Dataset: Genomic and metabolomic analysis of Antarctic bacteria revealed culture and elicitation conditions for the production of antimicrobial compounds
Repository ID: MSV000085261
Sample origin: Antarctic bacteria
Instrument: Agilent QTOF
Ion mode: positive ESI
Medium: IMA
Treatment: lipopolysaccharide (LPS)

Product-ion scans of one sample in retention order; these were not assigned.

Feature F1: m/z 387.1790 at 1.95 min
51.0175, 2; 53.0343, 2; 57.0265, 2; 69.0257, 2; 77.0298, 51
79.0458, 38; 91.0446, 14; 93.0577, 5; 103.0426, 25; 104.0443, 3
105.0583, 100; 106.0621, 9

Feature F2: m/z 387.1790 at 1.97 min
51.0177, 6; 65.0313, 9; 77.0299, 50; 79.0449, 53; 91.0436, 8
103.0429, 18; 104.0451, 2; 105.0582, 100; 106.0616, 6

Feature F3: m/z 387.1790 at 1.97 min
51.0174, 6; 52.9874, 2; 77.0296, 48; 78.0324, 5; 79.0457, 43
80.0501, 3; 91.0443, 10; 103.0427, 23; 105.0588, 100; 130.0446, 2
140.0309, 2

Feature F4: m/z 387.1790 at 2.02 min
51.0164, 4; 53.0315, 4; 55.0102, 3; 57.0624, 8; 65.0325, 2
67.0446, 2; 69.0266, 2; 77.0302, 40; 78.0341, 3; 79.0457, 39
80.0493, 3; 85.0177, 3; 91.0442, 4; 103.0416, 23; 105.0589, 100
106.0618, 7

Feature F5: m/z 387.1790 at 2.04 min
51.0150, 4; 53.0324, 3; 57.0616, 3; 67.0456, 5; 77.0291, 45
78.0335, 4; 79.0450, 34; 81.0214, 3; 91.0438, 4; 95.0743, 3
103.0430, 17; 105.0580, 100; 106.0598, 6

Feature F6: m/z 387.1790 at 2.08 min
51.0177, 3; 65.0301, 3; 77.0294, 39; 78.0320, 7; 79.0454, 48
80.0469, 3; 91.0446, 9; 103.0420, 16; 104.0439, 5; 105.0583, 100
106.0612, 10; 243.0744, 3

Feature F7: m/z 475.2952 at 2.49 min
56.0616, 2; 57.0793, 100; 58.0845, 7; 77.0508, 36; 78.0541, 3
79.0666, 4; 91.0689, 11; 95.0640, 16; 105.0887, 5; 117.0882, 4
119.1014, 2; 127.0743, 3; 132.1149, 5; 147.1399, 5; 151.0794, 2
152.0868, 6; 153.0955, 9; 175.0444, 7; 215.0565, 4; 233.0735, 3
251.0888, 19; 252.0936, 2

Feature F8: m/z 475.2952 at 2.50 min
55.0627, 3; 57.0795, 100; 58.0816, 8; 77.0512, 33; 78.0524, 6
91.0693, 21; 92.0742, 4; 95.0619, 3; 105.0856, 3; 106.0843, 3
117.0901, 7; 147.1388, 5; 151.0782, 3; 152.0843, 5; 153.0969, 8
175.0440, 16; 187.0572, 3; 215.0604, 6; 251.0898, 14; 252.0890, 9
253.0899, 3; 262.0543, 4

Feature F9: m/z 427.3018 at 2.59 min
55.0773, 25; 85.1039, 27; 87.0806, 37; 103.0965, 45; 106.1222, 30
107.0950, 53; 121.1429, 63; 141.1325, 24; 146.1604, 20; 150.1296, 44
152.1369, 21; 160.1878, 17; 161.1700, 62; 166.1386, 50; 217.1844, 18
219.2740, 21; 228.1930, 52; 287.2242, 46; 288.2338, 67; 300.2420, 100
302.2450, 22; 400.3592, 18

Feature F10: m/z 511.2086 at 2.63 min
55.0770, 50; 57.0565, 25; 67.0876, 14; 70.0967, 54; 87.0832, 7
88.1140, 100; 95.1282, 69; 96.1332, 49; 100.1001, 11; 102.1363, 42
109.1475, 16; 148.1399, 20; 164.1687, 21; 201.7787, 45

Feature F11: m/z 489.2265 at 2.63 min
77.0736, 12; 79.0904, 19; 91.0956, 9; 93.1135, 2; 103.1012, 5
105.1186, 100; 106.1218, 12; 119.1043, 5

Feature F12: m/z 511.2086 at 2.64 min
56.0769, 12; 62.0854, 16; 67.9087, 8; 69.0981, 17; 70.0982, 60
81.1058, 22; 82.1085, 12; 88.1159, 100; 95.1268, 36; 121.1166, 32
158.1301, 24; 287.2253, 32; 397.1168, 8

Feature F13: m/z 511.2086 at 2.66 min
55.0794, 10; 61.0813, 9; 70.0977, 60; 74.0915, 13; 81.1065, 14
88.1157, 100; 95.1281, 5; 106.1334, 8; 107.1348, 15; 275.2693, 8

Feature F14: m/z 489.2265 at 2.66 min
55.0771, 3; 77.0737, 15; 79.0911, 17; 91.0953, 11; 92.0969, 2
103.1013, 9; 105.1182, 100; 106.1217, 15; 119.1041, 4

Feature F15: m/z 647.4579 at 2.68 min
55.0793, 12; 68.0809, 5; 88.1162, 6; 91.0936, 16; 95.0928, 16
104.1094, 5; 105.1172, 19; 117.1218, 5; 119.1423, 9; 123.1095, 11
132.1530, 8; 133.1616, 12; 141.0722, 7; 147.1842, 100; 148.1875, 18
173.1742, 5; 182.1380, 7; 235.1601, 90; 236.1621, 22; 291.2485, 14
292.2483, 7; 311.2227, 7

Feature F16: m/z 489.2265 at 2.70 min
65.0666, 4; 67.0831, 2; 77.0741, 16; 79.0902, 10; 91.0953, 7
103.0996, 9; 105.1175, 100; 106.1223, 12; 119.1033, 6

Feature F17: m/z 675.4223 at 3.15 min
69.0349, 100; 70.0359, 41; 83.0482, 65; 85.0318, 9; 87.0890, 94
91.0494, 76; 95.0823, 58; 107.0835, 32; 109.0284, 9; 119.0849, 7
120.0777, 19; 133.1037, 85; 135.0782, 74; 144.0843, 5; 150.0468, 8
174.1227, 22; 227.2034, 16; 285.1185, 19

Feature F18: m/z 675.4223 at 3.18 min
69.0310, 34; 78.0390, 9; 91.0523, 23; 93.0663, 20; 103.0474, 20
105.0684, 100; 121.0222, 42; 121.0638, 90; 136.0828, 22; 137.0178, 23
154.0627, 45; 157.0215, 36; 219.1789, 17; 263.1520, 22; 286.2415, 26
298.1138, 31; 303.1337, 26; 388.2995, 4; 520.4449, 22

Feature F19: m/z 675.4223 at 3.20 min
67.0565, 42; 69.0356, 31; 77.0355, 35; 93.0671, 21; 105.0727, 23
105.1392, 2; 121.0632, 100; 129.0500, 28; 174.1226, 15; 211.1174, 61
249.1198, 29; 250.1125, 12; 327.2694, 32; 387.2339, 26; 475.0470, 34
480.3448, 7
